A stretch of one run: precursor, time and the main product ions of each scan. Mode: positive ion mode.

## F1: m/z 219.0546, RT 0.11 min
98.970:100 158.986:29 159.023:18 116.979:8 176.998:6 203.132:6 177.031:5 54.984:3

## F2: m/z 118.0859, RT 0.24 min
58.064:100 59.072:28 59.058:4

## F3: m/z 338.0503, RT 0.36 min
179.030:100 177.033:97 71.034:17 88.059:17 285.031:15 232.030:7 230.034:4 90.056:4 73.031:4 105.084:3

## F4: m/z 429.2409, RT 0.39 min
429.238:100 207.091:62 346.930:12 270.830:11 330.956:9 195.151:9 114.894:9 287.065:8 206.088:7 112.897:6 218.940:6 354.973:6 166.951:5 401.236:5 386.233:5 136.942:4 204.973:4 287.084:4 192.078:4 369.052:3 264.917:3 234.919:3

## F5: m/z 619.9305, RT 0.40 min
316.918:100 292.875:83 300.947:68 496.899:54 234.913:37 112.897:35 332.888:33 218.942:31 578.909:29 114.890:29 554.856:28 294.868:26 439.939:25 136.933:25 357.990:23 528.756:21 294.881:21 318.908:16 246.786:14 319.018:11 136.948:11 268.831:10

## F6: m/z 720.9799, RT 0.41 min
294.871:100 540.887:95 292.878:85 458.879:53 556.857:50 278.900:43 540.714:42 548.781:37 316.921:35 112.896:29 300.945:27 442.738:25 136.940:25 218.947:25 466.783:24 622.881:24 442.900:23 114.893:22 524.910:22 270.826:21 376.927:21 426.768:19

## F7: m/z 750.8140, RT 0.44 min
292.878:100 750.809:86 472.854:63 570.840:59 554.861:41 652.837:36 456.885:35 316.921:35 488.824:31 300.945:23 308.853:22 276.904:20 218.942:19 234.919:17 414.910:16 374.885:15 496.896:13 594.855:12 554.844:11 136.939:11 398.930:10 332.880:10

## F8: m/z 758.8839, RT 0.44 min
758.885:100 578.903:63 480.924:45 316.920:44 300.944:27 660.906:24 562.931:24 496.902:23 398.926:23 464.956:18 218.943:17 234.915:11 594.876:10 382.951:9 136.940:8 562.758:8 594.904:7 332.896:6 464.794:3 414.886:3 578.727:3 284.973:3

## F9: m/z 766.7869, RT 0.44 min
570.826:100 766.789:84 292.877:79 488.833:61 586.806:53 496.910:50 472.856:37 668.811:29 316.922:29 308.847:27 136.939:18 480.933:17 210.872:16 390.845:15 406.837:13 398.928:13 236.909:13 218.947:13 332.895:12 594.888:12 234.915:11 512.866:11

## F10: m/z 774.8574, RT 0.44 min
774.858:100 316.921:68 594.882:50 578.903:49 496.901:47 480.927:29 398.926:22 300.947:20 218.943:19 234.919:18 676.889:18 332.895:17 414.894:14 512.871:13 136.941:11 610.853:10 676.867:8 414.919:5 528.852:3 284.969:2 382.950:2

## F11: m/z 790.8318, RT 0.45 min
790.824:100 316.921:89 594.881:88 610.852:70 512.874:68 332.894:52 496.902:49 414.898:42 234.917:39 692.855:39 136.940:17 218.943:15 398.917:13 300.946:12 528.846:9 430.878:8 626.812:4 527.072:3

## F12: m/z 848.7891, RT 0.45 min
848.787:100 292.876:68 570.833:52 750.806:46 472.849:44 652.831:43 316.921:29 488.821:29 668.796:28 472.873:27 750.833:19 586.792:17 308.856:15 594.886:15 332.892:15 554.866:14 480.920:13 308.845:12 578.914:12 554.837:12 218.950:11 300.952:10

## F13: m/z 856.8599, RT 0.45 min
856.865:100 578.905:67 316.919:57 758.885:49 496.897:40 480.924:38 676.884:37 300.944:27 660.903:24 594.885:20 398.925:17 562.928:17 234.914:14 218.943:13 464.956:11 414.895:10 136.942:9 332.885:8 332.900:6 292.883:6 692.851:5 382.945:4

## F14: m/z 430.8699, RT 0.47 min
234.917:100 332.895:95 136.940:74 430.873:13

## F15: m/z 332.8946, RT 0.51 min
136.940:100 234.917:95 332.896:27 273.053:3

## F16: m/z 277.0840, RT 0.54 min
277.087:100 217.017:19 98.977:8 219.170:7 115.037:6 159.000:5 96.930:4 139.111:3 112.894:2 59.061:1

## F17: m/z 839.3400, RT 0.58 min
453.169:100 425.137:27 839.342:12

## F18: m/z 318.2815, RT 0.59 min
318.280:100 167.081:18 91.053:15 226.217:15 245.004:14 183.173:8 265.209:2 136.935:1 58.068:1

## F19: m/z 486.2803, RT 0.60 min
486.286:100 469.342:28 273.210:11 219.167:10 100.115:9 203.162:7 433.327:7 159.141:6 100.111:3 83.089:2

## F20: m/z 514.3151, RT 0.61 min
514.316:100 100.112:13 415.214:10 119.084:6 281.137:3 135.079:2 83.087:1 454.163:1 472.179:1

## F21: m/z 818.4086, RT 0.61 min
415.211:100 432.238:52 387.179:22 818.415:18 404.206:14 119.085:10 281.141:4

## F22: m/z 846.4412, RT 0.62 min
415.211:100 432.238:41 846.444:16 119.085:10 281.138:6

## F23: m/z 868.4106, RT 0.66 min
453.168:100 454.172:94

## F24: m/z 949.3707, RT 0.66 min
453.167:100 454.172:41 949.373:18 535.157:12 535.185:5

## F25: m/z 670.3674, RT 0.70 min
256.169:100 167.085:82 670.375:20 415.211:12 432.237:6 454.168:4 453.171:3

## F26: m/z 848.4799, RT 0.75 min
416.216:100 415.212:67 417.219:60 433.242:49 432.238:32 434.245:31 119.085:15 281.138:5 120.089:5 282.142:4 135.080:4

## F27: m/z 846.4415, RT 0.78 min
415.213:100 432.239:36 846.445:12 119.086:9 281.138:5

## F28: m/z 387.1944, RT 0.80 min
387.195:100 331.131:97 370.187:73 314.124:46 175.016:36 313.119:17 275.066:11 258.064:6 83.051:6 231.078:5 227.047:4 133.070:3

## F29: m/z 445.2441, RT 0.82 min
445.246:100 59.063:21 195.034:2 119.083:1 374.315:1 428.315:1

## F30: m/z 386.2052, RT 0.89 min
369.183:100 313.120:91 386.209:11 257.057:10 83.050:8 175.014:4 227.048:3

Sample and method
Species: Homo sapiens
Sample: material: serum; method: positive mode; time: 3 months; clinical group: stopped therapy within 6 months due to arthralgia; treatment: aromatase inhibitor therapy
Dataset: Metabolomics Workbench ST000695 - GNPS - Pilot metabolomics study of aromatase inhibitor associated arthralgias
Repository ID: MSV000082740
